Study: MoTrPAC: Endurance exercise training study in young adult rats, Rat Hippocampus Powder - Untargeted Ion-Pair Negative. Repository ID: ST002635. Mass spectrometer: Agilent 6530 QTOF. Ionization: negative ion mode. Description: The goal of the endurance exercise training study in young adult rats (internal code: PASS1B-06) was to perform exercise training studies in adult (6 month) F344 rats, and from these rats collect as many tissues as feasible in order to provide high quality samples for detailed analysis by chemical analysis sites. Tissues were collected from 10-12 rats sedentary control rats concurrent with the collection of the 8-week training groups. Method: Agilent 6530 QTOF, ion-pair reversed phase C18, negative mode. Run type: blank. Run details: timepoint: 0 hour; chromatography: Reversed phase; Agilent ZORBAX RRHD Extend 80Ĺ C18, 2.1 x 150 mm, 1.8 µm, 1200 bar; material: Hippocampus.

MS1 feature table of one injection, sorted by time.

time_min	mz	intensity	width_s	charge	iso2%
9.02	741.809	1.2e3	7	-	-
9.02	415.057	6.7e2	26	-	-
9.05	225.927	1.1e3	10	-	-
9.07	161.914	7.8e2	49	-	-
9.10	513.990	7.0e2	13	-	-
9.14	494.017	8.3e2	10	-	-
9.15	409.041	8.2e2	12	-	-
9.17	472.004	6.6e2	32	-	-
9.20	124.984	8.9e2	9	-	-
9.22	656.832	9.5e2	39	-	-
9.22	346.296	9.3e2	10	-	-
9.22	132.924	8.0e2	13	-	-
9.22	219.977	7.4e2	4	-	-
9.22	491.042	6.9e2	19	-	-
9.22	645.334	6.8e2	8	-	-
9.22	451.025	6.2e2	14	-	-
9.24	735.791	7.4e2	27	-	-
9.27	826.785	9.3e2	33	-	-
9.29	955.972	1.9e3	3	-	-
9.29	571.853	1.0e3	15	-	-
9.29	143.991	9.9e2	12	-	-
9.30	1037.930	1.3e3	5	-	-
9.30	996.013	1.1e3	4	-	-
9.30	1062.017	1.1e3	6	-	-
9.30	805.985	6.3e2	7	-	-
9.32	486.875	1.1e3	15	-	-
9.35	115.921	8.8e2	13	-	-
9.35	605.338	8.3e2	5	-	-
9.35	116.929	7.6e2	6	-	-
9.39	505.000	1.2e3	11	-	-
9.42	996.741	8.1e2	26	-	-
9.44	689.360	1.1e3	7	-	-
9.45	692.333	7.5e2	6	-	-
9.45	316.921	6.2e2	13	-	-
9.50	112.986	7.1e2	9	-	-
9.52	545.012	6.9e2	22	-	-
9.55	741.810	9.7e2	24	-	-
9.55	511.015	8.4e2	16	-	-
9.62	733.386	8.6e2	8	-	-
9.62	115.921	8.6e2	7	-	-
9.62	650.813	7.5e2	15	-	-
9.62	858.582	6.8e2	9	-	-
9.64	736.360	9.1e2	6	-	-
9.65	911.767	9.3e2	8	-	-
9.67	587.004	8.8e2	17	-	-
9.67	593.020	6.5e2	7	-	-
9.70	116.928	8.5e2	10	-	-
9.77	369.277	1.9e3	10	-	-
9.77	450.275	9.0e2	7	-	-
9.80	96.961	1.5e3	6	-	-
9.80	777.413	8.2e2	11	-	-
9.84	119.035	1.1e3	12	-	-
9.85	424.125	7.5e2	7	-	-
9.87	161.914	1.9e3	4	-	-
9.89	737.417	6.1e2	7	-	-
10.00	426.022	1.0e3	8	-	-
10.00	511.013	6.7e2	29	-	-
10.08	587.005	8.6e2	31	-	-
10.08	868.435	6.4e2	7	-	-
10.13	856.570	1.1e3	29	-	-
10.13	387.027	8.5e2	7	-	-
10.13	885.556	6.4e2	11	-	-
10.20	507.974	1.0e3	15	-	-
10.20	505.001	7.7e2	27	-	-
10.22	833.574	1.7e3	26	1	-
10.22	401.898	9.4e2	21	-	-
10.23	132.924	7.6e2	12	-	-
10.23	474.978	7.4e2	12	-	-
10.25	861.560	9.7e2	30	-	-
10.25	124.984	9.1e2	28	-	-
10.25	881.575	7.6e2	13	-	-
10.25	441.038	7.0e2	27	-	-
10.25	116.928	6.8e2	19	-	-
10.27	513.991	1.0e3	16	-	-
10.27	346.294	7.5e2	23	-	-
10.28	859.548	1.2e3	27	1	-
10.28	857.572	9.8e2	32	-	-
10.30	381.009	7.1e2	16	-	-
10.32	883.546	1.5e3	24	-	-
10.32	472.003	9.4e2	22	-	-
10.33	790.567	9.2e2	5	-	-
10.33	982.020	7.2e2	15	-	-
10.35	443.253	1.0e3	9	-	-
10.35	858.583	7.4e2	48	-	-
10.35	551.033	6.8e2	18	-	-
10.40	880.569	1.2e3	14	-	-
10.40	387.026	1.1e3	5	-	-
10.40	884.549	7.1e2	25	-	-
10.52	735.237	1.1e3	7	1	-
10.52	527.227	8.8e2	8	-	-
10.52	821.224	8.2e2	6	-	-
10.52	449.120	7.2e2	9	-	-
10.52	503.124	7.2e2	11	-	-
10.53	676.123	1.7e3	10	-	-
10.53	1138.143	1.7e3	7	1	-
10.53	962.245	1.5e3	5	1	-
10.53	871.245	1.3e3	4	-	-
10.53	531.122	1.3e3	7	-	-
10.53	1024.956	1.2e3	8	-	-
10.53	817.242	1.1e3	4	-	-
10.53	981.251	8.9e2	6	-	-
10.53	820.221	8.8e2	5	-	-
10.53	588.098	7.8e2	6	-	-
10.55	316.922	1.9e3	11	-	-
10.55	939.980	1.3e3	9	-	-
10.55	877.195	1.1e3	4	-	-
10.55	1041.269	1.0e3	4	-	-
10.55	527.046	9.9e2	6	-	-
10.55	585.127	9.5e2	9	-	-
10.55	1059.401	9.2e2	4	-	-
10.55	594.051	9.1e2	4	-	-
10.55	452.093	8.9e2	9	-	-
10.55	1047.152	8.7e2	5	-	-
10.55	1047.214	8.6e2	5	-	-
10.55	749.130	6.5e2	7	-	-
10.57	597.094	1.6e3	10	-	-
10.57	231.944	1.3e3	9	-	-
10.57	679.095	1.3e3	8	-	-
10.57	965.221	1.2e3	6	1	-
10.57	764.003	8.6e2	7	-	-
10.57	761.097	7.4e2	7	-	-
10.57	534.097	6.9e2	9	-	-
10.57	679.028	6.7e2	6	-	-
10.58	758.124	1.3e3	6	1	-
10.58	682.071	1.1e3	10	1	-
10.58	764.074	1.1e3	7	-	-
10.58	622.050	7.6e2	11	-	-
10.58	432.121	7.5e2	10	-	-
10.58	704.052	7.2e2	9	-	-
10.58	933.961	6.9e2	10	-	-
10.58	514.124	6.8e2	6	-	-
10.60	401.898	1.5e3	16	-	-
10.60	953.038	1.3e3	9	-	-
10.60	429.152	1.2e3	8	-	-
10.60	1109.935	9.5e2	12	-	-
10.60	1194.909	9.3e2	9	-	-
10.60	755.147	8.8e2	9	-	-
10.60	347.149	7.8e2	5	-	-
10.60	767.048	7.7e2	8	-	-
10.60	820.769	7.3e2	12	-	-
10.60	619.074	6.8e2	9	-	-
10.60	1025.955	6.4e2	7	-	-
10.60	848.981	6.2e2	11	-	-
10.62	571.854	2.0e3	15	-	-
10.62	486.876	1.9e3	14	-	-
10.62	410.144	1.1e3	8	-	-
10.62	868.060	1.1e3	17	-	-
10.62	1122.996	9.4e2	22	-	-
10.62	687.058	6.6e2	12	-	-
10.63	225.927	1.1e3	8	-	-
10.63	1038.018	9.4e2	18	-	-
10.63	1075.700	9.4e2	6	-	-
10.63	735.790	6.3e2	20	-	-
10.67	1160.680	6.5e2	9	-	-
10.70	1081.720	2.0e3	10	-	-
10.70	905.748	7.6e2	16	-	-
10.75	521.007	9.5e2	13	-	-
10.75	882.581	6.6e2	9	-	-
11.00	469.029	9.1e2	19	-	-
11.07	316.922	1.5e3	16	-	-
11.08	868.064	6.8e2	19	-	-
11.20	459.196	1.6e3	5	-	-
11.22	223.020	7.0e2	13	-	-
11.23	241.011	1.4e3	9	-	-
11.23	99.926	1.0e3	15	-	-
11.23	379.296	7.7e2	9	-	-
11.25	443.182	1.6e3	9	-	-
11.25	162.983	1.0e3	7	-	-
11.27	209.004	9.0e2	5	-	-
11.27	491.200	7.1e2	14	-	-
11.28	377.190	1.8e3	11	-	-
11.32	128.950	1.1e3	10	-	-
11.33	473.209	8.8e2	5	-	-
11.35	175.982	6.5e2	11	-	-
11.37	1038.019	1.3e3	11	1	-
11.37	868.062	9.9e2	21	-	-
11.37	1160.678	9.8e2	6	-	-
11.37	981.955	7.5e2	7	-	-
11.37	982.021	7.3e2	36	-	-
11.38	1122.996	1.3e3	8	1	-
11.38	225.927	7.8e2	18	-	-
11.38	820.768	7.8e2	5	-	-
11.38	328.199	6.2e2	17	-	-
11.40	486.876	1.9e3	11	-	-
11.40	766.108	1.7e3	9	-	-
11.40	161.914	1.6e3	19	-	-
11.40	650.813	8.8e2	5	-	-
11.40	1054.700	6.8e2	4	-	-
11.40	905.746	6.5e2	7	-	-
11.42	777.102	9.2e2	8	-	-
11.42	133.924	7.5e2	42	-	-
11.42	401.338	7.1e2	10	-	-
11.42	788.088	6.3e2	9	-	-
11.45	947.062	9.1e2	6	-	-
11.47	395.149	1.8e3	8	-	-
11.50	1052.034	9.9e2	10	-	-
11.51	116.929	1.4e3	17	-	-
11.51	1137.014	8.3e2	11	-	-
11.51	163.000	7.5e2	14	-	-
11.53	967.058	1.2e3	11	-	-
11.53	119.035	9.5e2	5	-	-
11.53	130.990	6.5e2	6	-	-
11.55	339.302	1.7e3	8	1	-
11.55	131.945	1.5e3	12	-	-
11.55	369.240	1.4e3	5	-	-
11.55	797.101	1.2e3	6	-	-
11.55	882.079	1.2e3	10	1	-
11.56	231.944	1.8e3	6	-	-
11.56	352.248	8.0e2	7	-	-
11.58	360.240	6.9e2	6	-	-
11.60	712.123	1.0e3	11	-	-
11.60	289.990	1.0e3	6	-	-
11.65	891.493	9.2e2	6	-	-
11.68	168.989	1.9e3	7	-	-
11.68	429.013	6.3e2	10	-	-
11.68	554.009	6.2e2	9	-	-
11.70	891.997	7.5e2	9	-	-
11.70	143.991	7.3e2	14	-	-
11.70	280.159	7.2e2	29	-	-
11.75	305.021	8.7e2	15	-	-
11.78	178.978	7.1e2	13	-	-
11.78	291.007	6.7e2	20	-	-
11.80	259.001	2.0e3	13	-	-
11.80	554.004	7.0e2	4	-	-
11.81	352.243	7.8e2	6	-	-
11.83	131.945	1.5e3	4	-	-
11.85	1054.701	6.3e2	28	-	-
11.86	727.588	8.5e2	4	-	-
11.88	485.334	1.5e3	10	-	-
11.88	180.989	1.2e3	14	-	-
11.91	328.199	7.0e2	6	-	-
11.93	375.277	7.5e2	4	-	-
11.95	509.189	1.3e3	7	-	-
11.96	305.024	6.5e2	16	-	-
11.98	343.260	1.2e3	9	-	-
11.98	276.991	1.0e3	11	-	-
12.00	808.599	1.3e3	17	-	-
12.00	474.979	6.6e2	12	-	-
12.01	955.485	1.2e3	7	2	-
12.03	143.991	6.5e2	6	-	-
12.06	63.993	8.1e2	16	-	-
12.06	809.599	8.1e2	36	-	-
12.08	953.041	1.3e3	9	-	-
12.08	541.197	8.2e2	18	-	-
12.11	667.625	1.0e3	22	-	-
12.11	346.295	6.2e2	14	-	-
12.11	420.309	6.2e2	11	-	-
12.15	680.972	7.5e2	15	-	-
12.15	1146.546	7.1e2	6	2	-
12.16	131.945	1.2e3	5	-	-
12.16	141.017	9.3e2	14	-	-
12.20	677.997	8.1e2	4	-	-
12.20	305.024	6.7e2	9	-	-
12.21	472.005	1.4e3	14	-	-
12.21	511.016	1.3e3	9	-	-
12.21	389.241	1.2e3	10	-	-
12.21	633.035	1.1e3	6	-	-
12.21	513.991	1.1e3	9	-	-
12.21	593.025	1.0e3	12	-	-
12.21	390.002	8.6e2	7	-	-
12.21	595.995	8.3e2	20	-	-
12.21	675.025	6.8e2	24	-	-
12.23	554.008	1.6e3	7	-	-
12.23	709.025	1.2e3	16	-	-
12.23	636.011	1.0e3	11	-	-
12.23	713.972	8.4e2	5	-	-
12.25	627.019	2.0e3	13	1	-
12.25	547.991	2.0e3	12	-	-
12.25	383.290	8.3e2	10	-	-
12.25	720.987	6.7e2	12	-	-
12.25	899.102	6.2e2	8	-	-
12.26	589.979	1.8e3	24	-	-
12.26	381.009	1.7e3	17	-	-
12.26	217.003	1.5e3	13	-	-
12.26	753.980	9.0e2	16	-	-
12.26	638.981	8.5e2	7	-	-
12.26	756.960	7.9e2	15	-	-
12.26	212.995	7.8e2	6	-	-
12.26	299.006	7.7e2	14	-	-
12.26	424.051	7.7e2	5	-	-
12.26	747.968	7.3e2	12	-	-
12.26	559.950	6.6e2	14	-	-
12.28	430.329	2.0e3	9	1	-
12.28	427.354	1.1e3	8	-	-
12.28	623.977	1.0e3	13	-	-
12.28	219.978	9.9e2	21	-	-
12.28	829.968	8.4e2	7	-	-
12.28	119.035	7.0e2	19	-	-
12.28	380.281	6.9e2	7	-	-
12.28	668.939	6.5e2	12	-	-
12.30	703.006	1.6e3	13	-	-
12.30	671.982	1.5e3	19	-	-
12.30	541.975	1.3e3	8	-	-
12.30	665.964	1.2e3	11	-	-
12.30	468.962	1.2e3	10	-	-
12.30	262.978	1.2e3	8	-	-
12.30	498.984	1.1e3	22	-	-
12.30	705.979	1.0e3	10	-	-
12.30	592.952	9.6e2	21	-	-
12.30	527.180	7.9e2	9	-	-
12.30	826.995	7.7e2	10	-	-
12.30	751.010	6.6e2	19	-	-
12.31	621.002	1.6e3	10	-	-
12.31	383.983	1.1e3	10	-	-
12.31	243.899	1.1e3	15	-	-
12.31	704.983	1.0e3	9	-	-
12.31	374.993	9.6e2	12	-	-
12.31	787.984	8.7e2	7	-	-
12.31	708.955	8.2e2	10	-	-
12.31	598.965	7.3e2	8	-	-
12.33	580.987	1.5e3	9	-	-
12.33	367.332	1.4e3	6	-	-
12.33	510.950	1.1e3	16	-	-
12.33	583.961	1.0e3	18	-	-
12.33	550.966	9.0e2	13	-	-
12.33	632.967	8.5e2	10	-	-
12.35	669.011	1.4e3	13	-	-
12.35	744.994	1.1e3	17	-	-
12.35	662.998	1.0e3	7	-	-
12.35	501.958	8.9e2	16	-	-
12.36	408.055	1.6e3	9	-	-
12.36	456.996	1.3e3	9	-	-
12.36	222.952	1.1e3	8	-	-
12.36	474.977	1.0e3	15	-	-
12.36	674.956	7.5e2	23	-	-
12.36	677.992	7.1e2	9	-	-
12.36	713.965	6.9e2	6	-	-
12.36	339.303	6.3e2	12	-	-
12.38	567.019	7.5e2	11	-	-
12.38	484.375	7.4e2	10	-	-
12.38	377.196	7.2e2	11	-	-
12.40	422.999	1.5e3	20	-	-
12.40	558.972	8.2e2	8	-	-
12.41	459.970	7.7e2	7	-	-
12.41	609.030	6.5e2	6	-	-
12.43	565.838	1.0e3	20	-	-
12.43	143.992	9.3e2	8	-	-
12.43	628.997	8.1e2	9	-	-
12.45	556.979	1.2e3	12	-	-
12.45	924.125	1.0e3	8	-	-
12.45	1088.069	7.0e2	8	-	-
12.46	310.905	1.0e3	27	-	-
12.46	748.158	9.4e2	6	-	-
12.46	480.859	6.8e2	11	-	-
12.48	1003.086	7.4e2	6	-	-
12.48	1173.039	6.3e2	5	-	-
12.50	308.996	7.1e2	9	-	-
12.51	395.882	1.1e3	25	-	-
12.51	425.972	1.1e3	34	-	-
12.53	507.976	1.5e3	24	-	-
12.53	480.985	9.8e2	17	-	-
12.53	1009.102	8.3e2	10	-	-
12.53	548.138	8.3e2	9	-	-
12.53	533.036	8.0e2	11	-	-
12.53	653.035	7.9e2	7	-	-
12.55	820.769	1.1e3	47	-	-
12.55	294.982	1.1e3	7	-	-
12.55	730.630	8.1e2	9	-	-
12.56	563.008	8.8e2	9	-	-
12.58	650.816	1.2e3	24	-	-
12.58	905.748	1.2e3	29	-	-
12.58	551.040	1.1e3	9	-	-
12.58	483.965	1.0e3	19	-	-
12.60	402.299	1.4e3	9	-	-
12.60	709.030	1.0e3	18	-	-
12.61	990.724	1.2e3	30	-	-
12.61	1160.681	1.1e3	23	-	-
12.61	671.977	8.6e2	8	-	-
12.63	141.017	6.4e2	8	-	-
12.65	735.792	1.3e3	20	-	-
12.65	541.052	1.0e3	9	-	-
12.65	735.036	9.6e2	19	-	-
12.66	1075.702	1.2e3	29	-	-
12.66	717.011	7.8e2	5	-	-
12.66	727.066	6.4e2	7	-	-
12.68	484.373	1.1e3	9	-	-
12.68	659.047	8.0e2	7	-	-
12.68	583.024	6.9e2	7	-	-
12.68	672.985	6.3e2	10	-	-
12.70	789.044	7.3e2	9	-	-
12.71	593.021	1.2e3	8	-	-
12.71	131.945	1.1e3	10	-	-
12.71	823.030	7.5e2	7	-	-
12.71	591.031	7.4e2	11	-	-
12.71	539.004	7.2e2	8	-	-
12.73	695.038	1.4e3	5	-	-
12.73	769.034	1.1e3	8	-	-
12.73	513.992	9.8e2	14	-	-
12.73	549.021	8.5e2	11	-	-
12.73	613.021	8.4e2	9	-	-
12.73	589.985	7.2e2	14	-	-
12.73	597.008	7.2e2	7	-	-
12.75	793.023	8.7e2	10	-	-
12.76	545.020	1.3e3	8	-	-
12.76	705.038	1.2e3	10	-	-
12.76	727.020	1.0e3	14	-	-
12.76	517.026	8.8e2	8	-	-
12.76	751.054	7.7e2	12	-	-
12.76	843.063	7.6e2	10	-	-
12.76	649.015	7.0e2	8	-	-
